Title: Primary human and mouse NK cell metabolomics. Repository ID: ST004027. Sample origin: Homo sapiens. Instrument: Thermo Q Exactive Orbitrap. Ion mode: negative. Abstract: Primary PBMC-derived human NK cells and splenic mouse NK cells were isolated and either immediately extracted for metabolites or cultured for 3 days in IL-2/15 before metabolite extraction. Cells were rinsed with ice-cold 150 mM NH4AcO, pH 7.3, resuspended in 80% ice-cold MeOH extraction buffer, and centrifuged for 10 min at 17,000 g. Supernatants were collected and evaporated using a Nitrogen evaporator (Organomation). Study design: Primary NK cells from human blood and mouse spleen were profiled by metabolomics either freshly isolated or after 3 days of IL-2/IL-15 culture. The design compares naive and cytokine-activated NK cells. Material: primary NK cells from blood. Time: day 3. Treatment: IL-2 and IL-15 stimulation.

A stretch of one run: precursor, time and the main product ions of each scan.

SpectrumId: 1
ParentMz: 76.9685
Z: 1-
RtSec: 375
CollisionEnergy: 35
mzs: [59.966, 76.968]
intensities: [1, 100]

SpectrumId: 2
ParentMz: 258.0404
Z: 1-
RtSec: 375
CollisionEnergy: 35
mzs: [59.976, 71.012, 79.956, 84.915, 91.991, 100.038, 164.037]
intensities: [18, 43, 45, 23, 23, 24, 100]

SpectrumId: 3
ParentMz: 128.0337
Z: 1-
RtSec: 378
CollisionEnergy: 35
mzs: [82.028, 128.034]
intensities: [3, 100]

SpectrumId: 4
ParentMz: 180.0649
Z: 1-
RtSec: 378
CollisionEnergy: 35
mzs: [52.923, 59.012, 66.034, 71.012, 73.028, 74.992, 85.028, 87.007, 89.023, 101.023, 113.023, 163.060]
intensities: [5, 22, 7, 80, 36, 18, 17, 7, 77, 100, 13, 14]

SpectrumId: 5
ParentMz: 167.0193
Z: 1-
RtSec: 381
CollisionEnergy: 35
mzs: [68.994, 69.008, 79.956, 96.019, 97.003, 123.030, 124.014, 142.024, 167.019]
intensities: [1, 3, 2, 8, 2, 1, 64, 2, 100]

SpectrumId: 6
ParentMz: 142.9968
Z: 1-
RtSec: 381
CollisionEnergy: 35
mzs: [71.012, 83.048, 87.007, 97.068, 101.059, 115.002]
intensities: [75, 65, 44, 39, 100, 62]

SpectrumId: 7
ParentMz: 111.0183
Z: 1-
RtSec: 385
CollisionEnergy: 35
mzs: [63.024, 79.898, 80.964, 83.012, 97.871, 111.018]
intensities: [3, 4, 8, 31, 3, 100]

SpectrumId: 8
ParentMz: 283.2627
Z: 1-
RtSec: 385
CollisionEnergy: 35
mzs: [73.987, 218.778, 277.286, 283.263]
intensities: [1, 1, 1, 100]

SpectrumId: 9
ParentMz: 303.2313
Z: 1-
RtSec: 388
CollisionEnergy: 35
mzs: [78.957, 124.013, 152.994, 154.913, 167.019, 171.005, 245.042, 267.010]
intensities: [17, 6, 76, 5, 97, 26, 100, 6]

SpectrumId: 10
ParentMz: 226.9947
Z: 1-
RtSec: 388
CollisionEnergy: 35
mzs: [52.009, 57.033, 68.997, 71.012, 73.028, 83.012, 85.028, 87.007, 99.007, 111.007, 112.986, 115.002, 124.013, 129.017, 139.111, 142.997, 145.013, 167.019, 168.913, 173.008, 226.995]
intensities: [2, 3, 4, 16, 4, 7, 7, 3, 6, 30, 100, 4, 6, 9, 12, 9, 3, 69, 3, 13, 4]

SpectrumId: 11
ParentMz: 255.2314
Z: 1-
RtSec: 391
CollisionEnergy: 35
mzs: [55.008, 69.056, 80.098, 124.006, 205.833, 255.232]
intensities: [1, 1, 1, 1, 1, 100]

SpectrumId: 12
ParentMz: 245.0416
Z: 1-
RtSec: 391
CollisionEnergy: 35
mzs: [78.957, 96.968, 152.994, 171.005, 245.042]
intensities: [38, 3, 100, 53, 51]

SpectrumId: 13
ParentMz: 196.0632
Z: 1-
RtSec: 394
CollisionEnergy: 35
mzs: [79.956, 80.963, 150.021, 151.032, 152.037, 153.992, 160.840, 166.052, 190.024, 196.063]
intensities: [18, 2, 1, 1, 7, 1, 7, 1, 1, 100]

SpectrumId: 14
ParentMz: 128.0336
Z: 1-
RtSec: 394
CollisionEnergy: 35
mzs: [53.392, 54.712, 68.021, 86.059, 102.018]
intensities: [40, 41, 100, 50, 63]

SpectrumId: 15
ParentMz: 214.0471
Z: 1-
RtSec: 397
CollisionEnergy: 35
mzs: [69.809, 87.793, 90.481, 91.433, 115.760, 191.801]
intensities: [71, 77, 79, 100, 88, 94]

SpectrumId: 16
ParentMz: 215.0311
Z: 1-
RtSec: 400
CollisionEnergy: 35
mzs: [86.944, 97.012, 125.904, 191.186]
intensities: [86, 92, 90, 100]

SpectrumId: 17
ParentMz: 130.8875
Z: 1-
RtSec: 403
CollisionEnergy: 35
mzs: [69.033, 69.911, 71.012, 73.028, 85.028, 85.064, 87.044, 112.039, 113.023, 130.888]
intensities: [3, 2, 5, 3, 7, 3, 62, 3, 6, 100]

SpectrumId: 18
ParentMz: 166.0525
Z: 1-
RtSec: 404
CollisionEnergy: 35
mzs: [79.956, 80.964, 166.053]
intensities: [36, 3, 100]

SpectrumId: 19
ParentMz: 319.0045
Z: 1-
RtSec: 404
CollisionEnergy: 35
mzs: [52.956, 63.972, 141.862, 202.221, 227.030, 233.783, 243.143]
intensities: [71, 72, 100, 93, 82, 82, 83]

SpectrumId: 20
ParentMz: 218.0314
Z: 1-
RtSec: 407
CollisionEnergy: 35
mzs: [59.573, 63.872, 75.424, 78.220, 88.039, 155.906]
intensities: [19, 19, 20, 24, 100, 23]

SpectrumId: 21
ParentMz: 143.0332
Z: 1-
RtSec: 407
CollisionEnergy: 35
mzs: [67.880, 71.012, 83.048, 84.044, 87.007, 99.043, 101.059, 101.070, 115.002, 127.050]
intensities: [14, 40, 50, 12, 16, 24, 100, 20, 21, 23]

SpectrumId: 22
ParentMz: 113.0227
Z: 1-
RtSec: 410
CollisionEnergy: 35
mzs: [69.033, 71.012, 71.048, 87.007]
intensities: [13, 100, 53, 14]

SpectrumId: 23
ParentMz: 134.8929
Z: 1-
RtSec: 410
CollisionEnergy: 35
mzs: [59.012, 71.012, 72.992, 75.007, 87.007, 89.023, 90.922, 92.024, 107.049, 117.017, 134.893]
intensities: [4, 3, 15, 100, 1, 14, 3, 1, 4, 4, 17]

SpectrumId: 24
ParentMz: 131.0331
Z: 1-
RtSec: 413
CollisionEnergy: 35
mzs: [55.958, 57.971, 71.012, 72.991, 104.075, 115.002, 115.919, 128.124]
intensities: [20, 19, 66, 24, 25, 100, 32, 24]

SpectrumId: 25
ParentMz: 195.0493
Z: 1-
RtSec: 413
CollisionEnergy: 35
mzs: [57.033, 59.012, 71.012, 72.992, 75.007, 85.028, 87.007, 89.023, 99.007, 101.023, 111.007, 113.023, 117.018, 129.018, 141.018, 149.044, 159.028, 176.894, 177.039, 195.049]
intensities: [1, 8, 8, 5, 100, 6, 11, 17, 4, 3, 3, 1, 1, 20, 4, 2, 4, 1, 25, 79]

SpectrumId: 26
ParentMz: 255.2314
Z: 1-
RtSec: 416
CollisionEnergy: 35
mzs: [63.520, 149.831, 255.232]
intensities: [1, 1, 100]

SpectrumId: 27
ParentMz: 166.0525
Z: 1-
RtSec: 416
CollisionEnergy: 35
mzs: [81.951, 107.778, 131.080]
intensities: [100, 9, 8]

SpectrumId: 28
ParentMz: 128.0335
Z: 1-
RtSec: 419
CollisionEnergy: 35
mzs: [63.052, 79.956, 82.028, 128.034]
intensities: [1, 2, 2, 100]

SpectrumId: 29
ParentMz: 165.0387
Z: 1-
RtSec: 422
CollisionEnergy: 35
mzs: [57.033, 59.012, 71.012, 72.992, 75.007, 85.028, 87.007, 89.023, 99.007, 101.023, 121.028, 129.018, 147.028, 165.039]
intensities: [2, 5, 4, 10, 100, 5, 8, 4, 4, 2, 2, 24, 4, 66]

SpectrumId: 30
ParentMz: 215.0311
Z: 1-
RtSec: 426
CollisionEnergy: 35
mzs: [52.957, 67.899, 75.930, 101.091, 167.932]
intensities: [91, 77, 92, 100, 95]

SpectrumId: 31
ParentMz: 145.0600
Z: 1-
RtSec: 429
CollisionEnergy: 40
mzs: [57.033, 59.012, 71.012, 72.991, 75.007, 85.028, 87.007, 89.023, 111.007, 129.017, 136.928]
intensities: [22, 50, 49, 26, 63, 90, 100, 23, 18, 40, 12]

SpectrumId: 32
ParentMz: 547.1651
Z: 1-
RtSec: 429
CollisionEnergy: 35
mzs: [71.012, 85.009, 85.028, 89.023, 101.023, 113.023, 115.019, 125.023, 127.019, 143.034, 145.030, 157.030, 161.044, 169.029, 187.040, 205.051, 217.051, 247.062, 277.072, 307.083, 366.106, 367.104]
intensities: [5, 4, 2, 3, 2, 26, 3, 4, 3, 2, 7, 13, 2, 5, 17, 6, 4, 20, 11, 28, 2, 100]

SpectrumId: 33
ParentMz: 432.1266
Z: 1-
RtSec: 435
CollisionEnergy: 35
mzs: [79.956, 124.006, 145.060]
intensities: [4, 100, 8]

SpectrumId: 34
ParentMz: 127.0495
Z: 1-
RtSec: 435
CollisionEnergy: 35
mzs: [57.033, 58.992, 67.017, 68.994, 71.012, 72.991, 83.012, 83.031, 85.028, 87.007, 88.038, 111.007]
intensities: [10, 95, 23, 100, 7, 5, 6, 6, 17, 5, 5, 6]

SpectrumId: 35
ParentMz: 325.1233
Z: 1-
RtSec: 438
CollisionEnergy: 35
mzs: [60.091, 75.883, 89.023, 101.070, 109.039, 125.034, 127.050, 128.033, 145.060, 179.929]
intensities: [1, 1, 1, 1, 2, 3, 18, 5, 100, 1]

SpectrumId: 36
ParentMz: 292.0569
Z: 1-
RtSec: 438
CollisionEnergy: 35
mzs: [79.956, 124.006, 127.050, 145.060]
intensities: [4, 100, 2, 10]

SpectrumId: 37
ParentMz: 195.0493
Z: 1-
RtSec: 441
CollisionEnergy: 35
mzs: [57.033, 59.012, 71.012, 72.992, 75.007, 85.028, 87.007, 89.023, 99.007, 101.023, 129.018, 141.018, 159.029, 176.894, 177.039, 195.049]
intensities: [1, 5, 7, 6, 100, 6, 17, 10, 14, 4, 57, 1, 5, 3, 7, 68]

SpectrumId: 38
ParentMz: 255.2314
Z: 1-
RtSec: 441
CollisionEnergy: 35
mzs: [102.011, 115.928, 124.006, 235.894, 255.232]
intensities: [1, 1, 1, 1, 100]

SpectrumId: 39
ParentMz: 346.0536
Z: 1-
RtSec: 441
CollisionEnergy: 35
mzs: [78.957, 96.968, 134.046, 138.978, 150.978, 192.989, 211.000, 346.054]
intensities: [100, 36, 15, 2, 5, 2, 3, 4]

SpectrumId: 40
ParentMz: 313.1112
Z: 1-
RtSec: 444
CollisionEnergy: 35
mzs: [101.070, 109.039, 125.034, 127.050, 128.034, 145.060, 279.046]
intensities: [1, 2, 4, 18, 6, 100, 1]

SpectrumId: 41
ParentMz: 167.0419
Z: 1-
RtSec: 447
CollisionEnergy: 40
mzs: [68.994, 72.007, 74.023, 79.956, 80.955, 80.964, 81.020, 81.989, 82.028, 99.007, 100.039, 102.054, 121.000, 122.021, 127.050, 128.034, 136.000, 149.032, 150.015, 159.885, 167.042]
intensities: [10, 4, 1, 12, 1, 1, 4, 2, 7, 4, 14, 8, 2, 2, 32, 17, 2, 2, 51, 1, 100]

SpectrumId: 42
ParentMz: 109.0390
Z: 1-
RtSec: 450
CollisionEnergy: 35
mzs: [62.042, 67.029, 82.028, 107.023, 109.039]
intensities: [5, 100, 91, 8, 19]

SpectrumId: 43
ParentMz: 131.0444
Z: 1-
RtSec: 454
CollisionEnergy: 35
mzs: [71.012, 72.991, 73.028, 98.109, 99.941, 115.002, 116.022, 122.108]
intensities: [38, 13, 7, 7, 8, 100, 10, 10]

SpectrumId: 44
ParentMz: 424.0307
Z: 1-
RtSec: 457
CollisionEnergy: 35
mzs: [52.095, 78.677, 78.957, 121.090, 134.045]
intensities: [33, 34, 100, 37, 61]

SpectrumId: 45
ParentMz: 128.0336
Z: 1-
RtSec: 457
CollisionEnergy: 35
mzs: [75.096, 79.956, 82.028, 85.028, 128.034]
intensities: [1, 1, 3, 1, 100]

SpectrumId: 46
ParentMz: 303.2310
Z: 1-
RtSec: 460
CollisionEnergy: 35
mzs: [62.134, 63.491, 84.299, 109.844, 158.414, 158.434, 176.043, 231.624, 296.303]
intensities: [87, 74, 76, 83, 96, 88, 98, 100, 96]

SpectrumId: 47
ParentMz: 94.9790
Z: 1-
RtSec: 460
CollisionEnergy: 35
mzs: [76.968, 94.979]
intensities: [100, 42]

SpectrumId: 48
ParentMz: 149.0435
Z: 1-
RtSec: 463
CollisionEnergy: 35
mzs: [59.012, 76.968, 79.956, 149.044]
intensities: [50, 39, 37, 100]

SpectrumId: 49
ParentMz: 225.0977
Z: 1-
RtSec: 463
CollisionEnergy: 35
mzs: [67.029, 81.044, 87.055, 88.039, 93.044, 110.071, 127.050, 137.034, 154.060, 161.082, 163.097, 164.082, 181.108, 225.098]
intensities: [3, 4, 3, 8, 4, 100, 7, 4, 92, 1, 9, 2, 6, 19]

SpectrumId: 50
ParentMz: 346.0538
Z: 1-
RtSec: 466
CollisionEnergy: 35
mzs: [78.957, 96.968, 134.046, 138.979, 150.979, 192.989, 211.000, 346.056]
intensities: [100, 34, 13, 2, 5, 2, 3, 3]

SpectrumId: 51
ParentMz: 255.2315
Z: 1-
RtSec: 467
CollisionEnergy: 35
mzs: [175.086, 193.121, 255.232]
intensities: [2, 1, 100]

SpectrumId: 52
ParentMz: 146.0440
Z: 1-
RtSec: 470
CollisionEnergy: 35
mzs: [85.028, 102.054, 128.034, 146.044]
intensities: [1, 100, 49, 40]

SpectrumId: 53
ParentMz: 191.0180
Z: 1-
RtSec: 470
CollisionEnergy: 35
mzs: [57.033, 60.924, 71.012, 83.012, 85.028, 87.007, 89.023, 101.023, 111.007, 129.018, 130.997, 166.055, 173.044, 175.191, 191.018]
intensities: [3, 1, 3, 1, 30, 62, 2, 3, 100, 6, 1, 1, 2, 1, 7]

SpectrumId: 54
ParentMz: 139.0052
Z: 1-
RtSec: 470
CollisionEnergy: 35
mzs: [67.052, 73.028, 78.957, 82.004, 99.924, 113.933]
intensities: [5, 77, 100, 5, 11, 12]

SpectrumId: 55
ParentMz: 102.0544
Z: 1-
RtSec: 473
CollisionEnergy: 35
mzs: [59.944, 84.007, 84.044, 102.054]
intensities: [1, 1, 1, 100]

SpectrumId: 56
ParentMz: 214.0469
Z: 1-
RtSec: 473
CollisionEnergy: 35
mzs: [78.957, 140.010, 152.994, 171.005, 214.047]
intensities: [65, 100, 23, 3, 40]

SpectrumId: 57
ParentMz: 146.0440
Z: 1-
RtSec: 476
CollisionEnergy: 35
mzs: [85.028, 102.054, 103.058, 129.037]
intensities: [1, 28, 100, 62]

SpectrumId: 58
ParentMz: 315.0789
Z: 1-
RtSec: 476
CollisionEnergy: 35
mzs: [102.054, 128.034, 146.044, 168.026, 186.024, 253.067, 279.046, 297.057]
intensities: [19, 27, 100, 31, 4, 2, 4, 3]

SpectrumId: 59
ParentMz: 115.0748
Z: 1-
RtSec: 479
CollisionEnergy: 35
mzs: [50.049, 71.012, 71.048, 115.075]
intensities: [5, 99, 26, 100]

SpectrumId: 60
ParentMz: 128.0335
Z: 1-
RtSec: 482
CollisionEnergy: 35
mzs: [80.008, 82.028, 83.084, 99.024, 128.034]
intensities: [1, 3, 1, 1, 100]

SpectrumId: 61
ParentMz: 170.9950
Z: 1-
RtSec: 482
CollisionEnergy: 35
mzs: [56.010, 56.013, 69.045, 87.007, 98.954, 111.007, 111.080, 129.054, 129.090, 154.946, 154.957, 159.056]
intensities: [11, 13, 13, 19, 23, 95, 26, 25, 15, 100, 22, 13]

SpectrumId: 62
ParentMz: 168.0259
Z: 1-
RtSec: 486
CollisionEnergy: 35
mzs: [72.007, 78.957, 81.952, 81.960, 86.968, 98.023, 100.039, 109.876, 111.999, 138.015, 140.031, 150.016, 168.026]
intensities: [1, 73, 7, 2, 4, 7, 72, 1, 1, 2, 10, 2, 100]

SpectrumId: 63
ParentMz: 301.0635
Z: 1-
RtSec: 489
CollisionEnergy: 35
mzs: [78.957, 88.039, 90.981, 102.054, 105.942, 114.018, 115.002, 128.034, 132.028, 146.044, 168.026, 172.008, 186.024]
intensities: [1, 16, 1, 4, 1, 2, 7, 5, 100, 20, 3, 1, 8]
